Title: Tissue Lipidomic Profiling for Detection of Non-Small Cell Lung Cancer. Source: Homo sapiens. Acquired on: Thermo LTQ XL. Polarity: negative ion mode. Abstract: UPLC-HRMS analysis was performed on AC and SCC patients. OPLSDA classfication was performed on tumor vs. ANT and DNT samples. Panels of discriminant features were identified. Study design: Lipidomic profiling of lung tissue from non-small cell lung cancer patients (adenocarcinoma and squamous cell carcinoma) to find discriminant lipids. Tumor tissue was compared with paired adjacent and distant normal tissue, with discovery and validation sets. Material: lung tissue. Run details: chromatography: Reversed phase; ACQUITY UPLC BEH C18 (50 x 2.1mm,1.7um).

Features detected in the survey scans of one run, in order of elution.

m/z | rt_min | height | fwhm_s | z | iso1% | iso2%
476.341 | 2.60 | 5.0e4 | 10 | - | - | -
239.027 | 2.60 | 4.3e4 | 27 | - | - | -
106.039 | 2.60 | 3.0e4 | 33 | - | - | -
657.376 | 2.62 | 1.1e5 | 11 | 1 | 36 | -
606.378 | 2.62 | 9.8e4 | 17 | - | - | -
249.977 | 2.62 | 6.7e4 | 11 | - | - | -
226.978 | 2.62 | 4.3e4 | 31 | - | - | -
777.491 | 2.62 | 3.4e4 | 22 | - | - | -
648.913 | 2.62 | 2.8e4 | 25 | - | - | -
579.360 | 2.64 | 6.8e4 | 10 | - | - | -
224.802 | 2.64 | 6.3e4 | 42 | - | - | -
517.365 | 2.64 | 2.8e4 | 8 | - | - | -
131.035 | 2.64 | 2.7e4 | 29 | - | - | -
567.366 | 2.66 | 1.3e5 | 12 | - | - | -
225.012 | 2.66 | 1.0e5 | 77 | - | - | -
548.371 | 2.66 | 3.3e4 | 12 | - | - | -
192.004 | 2.66 | 3.0e4 | 33 | - | - | -
183.003 | 2.66 | 2.7e4 | 30 | - | - | -
498.361 | 2.66 | 2.7e4 | 5 | - | - | -
107.023 | 2.68 | 7.9e4 | 44 | - | - | -
692.450 | 2.68 | 3.4e4 | 16 | - | - | -
634.445 | 2.70 | 2.5e5 | 14 | 1 | 34 | 10
607.384 | 2.70 | 1.8e5 | 12 | 1 | 37 | -
494.361 | 2.70 | 1.7e5 | 16 | 1 | 40 | -
522.355 | 2.70 | 8.3e4 | 16 | - | - | -
142.040 | 2.70 | 6.5e4 | 39 | - | - | -
197.807 | 2.70 | 4.6e4 | 11 | - | - | -
705.382 | 2.70 | 4.1e4 | 11 | - | - | -
226.800 | 2.70 | 3.7e4 | 34 | - | - | -
521.420 | 2.70 | 2.8e4 | 25 | - | - | -
195.810 | 2.72 | 2.8e4 | 7 | - | - | -
636.374 | 2.74 | 8.0e4 | 13 | 1 | 40 | -
545.380 | 2.74 | 7.0e4 | 13 | - | - | -
659.377 | 2.74 | 3.5e4 | 8 | - | - | -
520.376 | 2.76 | 2.7e4 | 8 | - | - | -
489.252 | 2.78 | 1.1e5 | 10 | 1 | 36 | -
144.055 | 2.78 | 4.8e4 | 45 | - | - | -
146.964 | 2.78 | 4.7e4 | 33 | - | - | -
1124.911 | 2.80 | 1.4e5 | 12 | 1 | 27 | -
573.319 | 2.80 | 9.6e4 | 12 | 1 | 44 | -
